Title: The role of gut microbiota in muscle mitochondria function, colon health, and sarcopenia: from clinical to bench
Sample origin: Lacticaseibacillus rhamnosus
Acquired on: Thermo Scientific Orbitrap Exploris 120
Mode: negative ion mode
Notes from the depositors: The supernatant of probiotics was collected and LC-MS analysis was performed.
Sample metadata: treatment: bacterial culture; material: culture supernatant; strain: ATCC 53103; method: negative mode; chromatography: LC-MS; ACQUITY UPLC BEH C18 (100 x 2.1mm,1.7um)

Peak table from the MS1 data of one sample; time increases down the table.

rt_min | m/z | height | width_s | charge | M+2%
4.18 | 519.2 | 1.3e5 | 4 | - | -
4.18 | 652.8 | 1.2e5 | 4 | 1 | -
4.18 | 663.3 | 8.7e4 | 4 | - | -
4.18 | 624.8 | 8.1e4 | 8 | - | -
4.18 | 533.1 | 8.1e4 | 4 | - | -
4.18 | 220.1 | 7.8e4 | 12 | - | -
4.18 | 138.0 | 7.3e4 | 5 | - | -
4.18 | 1020.5 | 6.6e4 | 3 | - | -
4.18 | 916.4 | 4.8e4 | 3 | - | -
4.18 | 382.1 | 4.7e4 | 8 | - | -
4.18 | 693.3 | 4.5e4 | 9 | - | -
4.20 | 572.2 | 1.4e6 | 6 | 1 | 15
4.20 | 497.1 | 1.3e6 | 3 | 1 | 10
4.20 | 394.1 | 6.9e5 | 3 | - | -
4.20 | 474.2 | 6.6e5 | 3 | - | -
4.20 | 395.1 | 6.2e5 | 7 | 1 | -
4.20 | 405.1 | 4.3e5 | 5 | - | -
4.20 | 660.3 | 3.6e5 | 3 | 1 | 11
4.20 | 488.2 | 2.3e5 | 7 | - | -
4.20 | 280.1 | 2.0e5 | 12 | - | -
4.20 | 778.4 | 1.4e5 | 5 | 1 | -
4.20 | 659.3 | 1.2e5 | 4 | - | -
4.20 | 225.0 | 1.1e5 | 2 | - | -
4.20 | 605.2 | 1.1e5 | 7 | - | -
4.20 | 446.1 | 1.0e5 | 4 | - | -
4.20 | 1160.6 | 8.3e4 | 3 | - | -
4.20 | 703.8 | 7.2e4 | 4 | - | -
4.20 | 324.1 | 6.4e4 | 10 | - | -
4.20 | 577.7 | 5.5e4 | 3 | - | -
4.20 | 856.4 | 5.4e4 | 5 | - | -
4.20 | 455.1 | 5.3e4 | 12 | - | -
4.20 | 622.3 | 5.3e4 | 4 | - | -
4.20 | 822.4 | 3.5e4 | 4 | - | -
4.21 | 129.0 | 1.5e6 | 3 | - | -
4.21 | 373.1 | 9.6e5 | 3 | - | -
4.21 | 430.2 | 4.5e5 | 4 | 1 | -
4.21 | 655.3 | 4.3e5 | 3 | 1 | -
4.21 | 179.1 | 4.0e5 | 14 | - | -
4.21 | 781.4 | 3.8e5 | 3 | 1 | -
4.21 | 567.8 | 3.2e5 | 3 | 1 | -
4.21 | 159.0 | 2.4e5 | 4 | - | -
4.21 | 568.3 | 1.9e5 | 3 | - | -
4.21 | 542.2 | 1.7e5 | 7 | - | -
4.21 | 512.2 | 1.6e5 | 4 | - | -
4.21 | 229.0 | 1.5e5 | 5 | - | -
4.21 | 523.2 | 1.3e5 | 5 | - | -
4.21 | 414.2 | 1.2e5 | 3 | - | -
4.21 | 344.1 | 9.6e4 | 5 | - | -
4.21 | 327.6 | 8.9e4 | 3 | - | -
4.21 | 343.2 | 7.1e4 | 4 | - | -
4.21 | 403.1 | 6.7e4 | 11 | - | -
4.21 | 469.2 | 6.2e4 | 16 | - | -
4.21 | 1025.5 | 6.0e4 | 3 | - | -
4.21 | 751.8 | 5.2e4 | 5 | - | -
4.22 | 351.1 | 1.4e6 | 4 | - | -
4.22 | 305.1 | 6.8e5 | 5 | - | -
4.22 | 700.3 | 3.3e5 | 3 | 1 | -
4.22 | 212.1 | 2.9e5 | 3 | - | -
4.22 | 460.2 | 2.9e5 | 3 | - | -
4.22 | 263.0 | 2.7e5 | 7 | - | -
4.22 | 379.1 | 2.4e5 | 3 | - | -
4.22 | 798.9 | 2.4e5 | 3 | 1 | -
4.22 | 247.0 | 2.2e5 | 4 | - | -
4.22 | 614.3 | 1.9e5 | 3 | - | -
4.22 | 858.9 | 1.9e5 | 4 | 1 | -
4.22 | 452.2 | 1.6e5 | 6 | - | -
4.22 | 859.4 | 1.5e5 | 4 | - | -
4.22 | 571.2 | 1.5e5 | 3 | - | -
4.22 | 520.2 | 1.4e5 | 3 | - | -
4.22 | 466.2 | 1.3e5 | 5 | - | -
4.22 | 446.6 | 1.3e5 | 3 | - | -
4.22 | 496.2 | 1.1e5 | 4 | - | -
4.22 | 590.2 | 1.1e5 | 3 | - | -
4.22 | 589.3 | 1.0e5 | 3 | - | -
4.22 | 719.3 | 9.6e4 | 4 | - | -
4.22 | 607.2 | 8.4e4 | 6 | - | -
4.22 | 478.2 | 8.4e4 | 6 | - | -
4.22 | 513.7 | 8.3e4 | 6 | - | -
4.22 | 491.2 | 6.6e4 | 5 | - | -
4.22 | 284.3 | 6.4e4 | 8 | - | -
4.22 | 681.3 | 5.5e4 | 5 | - | -
4.22 | 423.1 | 5.2e4 | 5 | - | -
4.22 | 615.8 | 5.0e4 | 3 | - | -
4.23 | 232.1 | 1.1e6 | 4 | - | -
4.23 | 608.3 | 7.5e5 | 6 | 1 | 11
4.23 | 300.0 | 7.3e5 | 3 | - | -
4.23 | 303.1 | 3.9e5 | 6 | - | -
4.23 | 549.2 | 3.7e5 | 3 | - | -
4.23 | 417.2 | 2.4e5 | 7 | - | -
4.23 | 544.2 | 1.8e5 | 3 | 1 | -
4.23 | 527.2 | 1.7e5 | 3 | - | -
4.23 | 850.9 | 1.6e5 | 6 | 1 | -
4.23 | 258.1 | 1.5e5 | 5 | - | -
4.23 | 341.1 | 1.3e5 | 3 | - | -
4.23 | 588.2 | 1.2e5 | 5 | - | -
4.23 | 611.3 | 1.2e5 | 3 | - | -
4.23 | 673.3 | 1.2e5 | 4 | - | -
4.23 | 467.1 | 1.0e5 | 3 | - | -
4.23 | 797.3 | 1.0e5 | 5 | - | -
4.23 | 418.7 | 9.9e4 | 3 | - | -
